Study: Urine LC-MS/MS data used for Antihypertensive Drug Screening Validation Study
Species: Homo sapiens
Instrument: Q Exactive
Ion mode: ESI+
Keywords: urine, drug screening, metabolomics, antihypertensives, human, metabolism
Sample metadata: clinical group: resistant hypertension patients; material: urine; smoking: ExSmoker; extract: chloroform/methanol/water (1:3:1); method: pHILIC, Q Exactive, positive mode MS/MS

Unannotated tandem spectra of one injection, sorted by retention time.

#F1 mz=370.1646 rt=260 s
68.997,51
81.034,22
103.055,46
107.049,22
129.070,23
131.049,21
137.023,229
147.080,108
163.075,21
179.034,1000
199.076,52
207.029,95
239.071,33
267.064,382
325.105,255

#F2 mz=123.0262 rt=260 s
53.039,159
67.054,30
79.054,647
81.070,45
123.026,1000

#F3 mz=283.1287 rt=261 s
56.050,33
57.034,21
67.054,64
79.054,77
81.070,56
83.060,28
84.044,489
84.081,32
91.054,51
94.042,72
95.050,30
109.065,1000
129.065,58
130.050,385
137.059,331
147.077,63
154.086,145
178.086,51

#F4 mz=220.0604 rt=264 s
53.039,21
62.929,172
65.039,32
72.082,14
79.054,19
89.039,218
91.054,399
103.055,15
115.054,67
116.050,207
117.057,151
118.065,488
119.049,32
131.049,20
145.053,17
145.064,121
146.060,357
160.039,29
162.055,26
167.107,31
169.872,17
173.047,29
174.055,440
185.117,21
187.883,339
192.065,716
196.883,143
204.009,16
210.900,48
220.060,1000

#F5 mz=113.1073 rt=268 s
53.039,49
55.055,24
56.050,60
58.066,129
68.050,22
70.065,1000
72.081,78
79.054,27
81.057,58
94.066,29
95.060,140
96.081,592
113.107,335

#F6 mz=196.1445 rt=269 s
65.039,62
67.041,27
68.050,99
82.065,32
97.076,26
98.984,28
100.075,45
109.076,1000
121.028,119
126.102,205
136.075,45
150.091,59
169.133,34
178.086,34
178.133,68
196.146,446

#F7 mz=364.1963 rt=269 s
53.003,27
53.039,82
55.018,35
55.055,63
57.034,30
65.038,52
67.054,146
69.070,51
71.013,33
73.028,81
79.054,139
81.070,144
85.029,204
91.054,336
93.070,682
95.013,166
95.049,36
95.086,324
97.065,29
105.070,111
107.086,999
109.064,32
109.101,47
113.024,39
119.085,25
131.035,38
135.117,1000
137.132,29
141.018,291
153.128,766
159.029,46
265.145,62
293.137,54
311.149,37

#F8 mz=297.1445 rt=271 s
55.054,32
56.050,55
67.054,80
79.054,31
80.049,137
82.065,91
84.081,448
91.054,41
94.065,81
106.065,69
118.065,41
119.073,36
120.080,54
122.060,56
130.086,40
131.073,34
132.081,57
134.060,41
134.096,1000
146.097,181
148.112,80
150.037,39
150.091,146
174.092,52
175.123,98
191.119,52
192.102,498
197.128,113
209.130,78
219.112,34
237.123,81
239.137,302
251.138,84
255.134,207
279.134,92
297.141,58

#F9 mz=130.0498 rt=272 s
56.050,105
84.045,1000
130.050,122

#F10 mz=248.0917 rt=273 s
56.050,97
65.039,59
84.044,1000
91.054,732
92.057,34
102.055,126
130.050,902
136.076,24
137.079,36
153.128,23
231.141,27

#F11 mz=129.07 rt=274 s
56.050,118
83.060,1000
86.096,20

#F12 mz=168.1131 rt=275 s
67.042,29
68.050,123
82.065,25
97.076,27
109.076,1000
126.102,146
150.102,59
168.113,257

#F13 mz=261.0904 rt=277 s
55.018,304
58.995,30
70.065,99
76.021,39
98.060,1000
122.027,139
164.037,81

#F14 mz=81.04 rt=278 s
53.998,364
54.034,1000

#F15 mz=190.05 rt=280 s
72.080,37
81.070,25
89.038,182
109.064,28
110.060,83
116.050,239
130.066,79
134.060,52
137.059,26
144.101,34
162.055,1000
173.082,30
190.049,425

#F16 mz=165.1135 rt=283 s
66.034,373
83.061,88
101.025,50
101.079,35
107.060,1000
124.087,484
148.087,537
165.113,312

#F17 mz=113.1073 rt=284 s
56.050,33
58.066,117
70.065,1000
72.080,78
79.054,23
81.057,55
95.060,108
96.081,519
113.107,352

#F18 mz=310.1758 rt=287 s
56.050,40
83.061,65
84.044,619
85.029,84
91.054,409
101.071,29
129.065,124
130.050,1000
136.075,109
147.077,97
247.107,38
248.090,74
265.120,102

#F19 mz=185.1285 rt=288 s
69.034,43
70.065,125
98.060,501
100.076,50
125.108,173
126.092,1000
143.119,104
185.129,198

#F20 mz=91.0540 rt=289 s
65.039,119
73.084,119
91.054,1000

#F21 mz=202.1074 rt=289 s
55.018,243
55.055,34
62.061,23
69.033,30
69.070,77
79.054,41
81.070,28
82.065,23
84.081,31
86.060,91
86.096,31
96.081,383
97.065,704
100.075,25
102.091,104
114.091,25
124.076,649
125.060,252
138.091,38
142.086,1000
143.070,110
156.102,278
156.139,46
166.087,21
168.167,21
184.096,144

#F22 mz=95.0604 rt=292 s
53.998,1000
54.034,600
95.060,128

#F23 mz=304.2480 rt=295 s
53.002,56
55.054,142
69.070,706
83.086,33
85.029,289
111.116,1000
199.169,134

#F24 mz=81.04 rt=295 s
53.998,321
54.034,1000
75.897,25

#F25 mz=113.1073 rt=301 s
53.039,25
56.050,46
58.066,97
70.065,1000
72.081,79
79.054,21
81.057,58
95.060,89
96.081,564
113.107,314

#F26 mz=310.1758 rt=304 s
56.050,44
65.039,21
83.060,68
84.044,646
85.029,104
91.054,422
101.071,28
129.065,138
130.050,1000
136.075,133
147.077,124
219.112,26
247.107,43
248.091,60
265.120,123

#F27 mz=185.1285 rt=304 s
69.034,64
70.065,160
98.060,582
100.075,58
125.108,179
126.092,1000
143.118,113
149.044,27
167.054,23
185.129,214

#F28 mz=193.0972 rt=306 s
59.049,60
65.039,221
82.065,31
92.050,78
93.033,31
110.060,760
111.044,147
152.071,1000

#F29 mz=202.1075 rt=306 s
55.018,264
55.055,30
62.060,27
69.033,51
69.070,37
70.065,27
73.028,35
79.054,44
81.070,41
85.065,26
86.060,116
96.081,438
97.065,695
100.076,88
102.091,97
114.092,30
124.076,843
125.060,246
138.091,42
142.086,1000
143.070,122
156.102,270
156.139,100
184.042,30
184.096,155

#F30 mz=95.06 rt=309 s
53.998,1000
54.034,684
68.050,24
70.035,22
95.060,194

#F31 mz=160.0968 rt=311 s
57.034,48
69.033,37
86.060,1000
86.097,31
87.044,78
91.055,34
100.075,125
104.071,45
105.033,25
130.050,159
142.087,30
147.077,24
152.071,275
153.074,23

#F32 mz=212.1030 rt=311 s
56.050,66
58.066,114
68.050,39
72.081,90
81.045,39
83.061,205
88.075,29
90.091,65
96.068,69
97.076,57
109.076,153
123.011,89
124.087,1000
166.097,244
168.070,40
170.092,208
194.093,53

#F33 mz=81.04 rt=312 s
53.998,494
54.034,1000

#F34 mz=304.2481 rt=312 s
53.002,43
55.054,117
69.070,667
85.029,230
111.116,1000
199.169,102

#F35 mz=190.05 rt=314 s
85.065,26
89.039,212
98.060,71
102.091,27
110.060,142
116.050,241
130.066,50
134.060,48
144.103,64
162.055,1000
190.051,456

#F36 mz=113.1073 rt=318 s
56.050,63
58.066,114
68.050,30
70.065,1000
72.080,75
79.054,33
80.050,21
81.057,38
95.060,105
96.081,498
113.107,387

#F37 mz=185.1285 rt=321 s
69.034,52
70.065,141
98.060,557
100.075,59
125.107,208
126.091,1000
143.118,108
185.129,232

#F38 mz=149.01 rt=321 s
50.957,20
59.049,48
62.929,448
66.890,25
73.065,61
121.965,47
125.998,1000

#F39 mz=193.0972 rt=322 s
59.049,51
65.039,214
82.065,31
92.050,76
93.033,32
109.052,21
110.060,749
111.044,134
152.071,1000

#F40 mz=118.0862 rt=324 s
53.039,26
55.055,22
58.066,1000
72.044,38
72.080,42
76.075,512
87.985,23
100.075,374
118.086,214
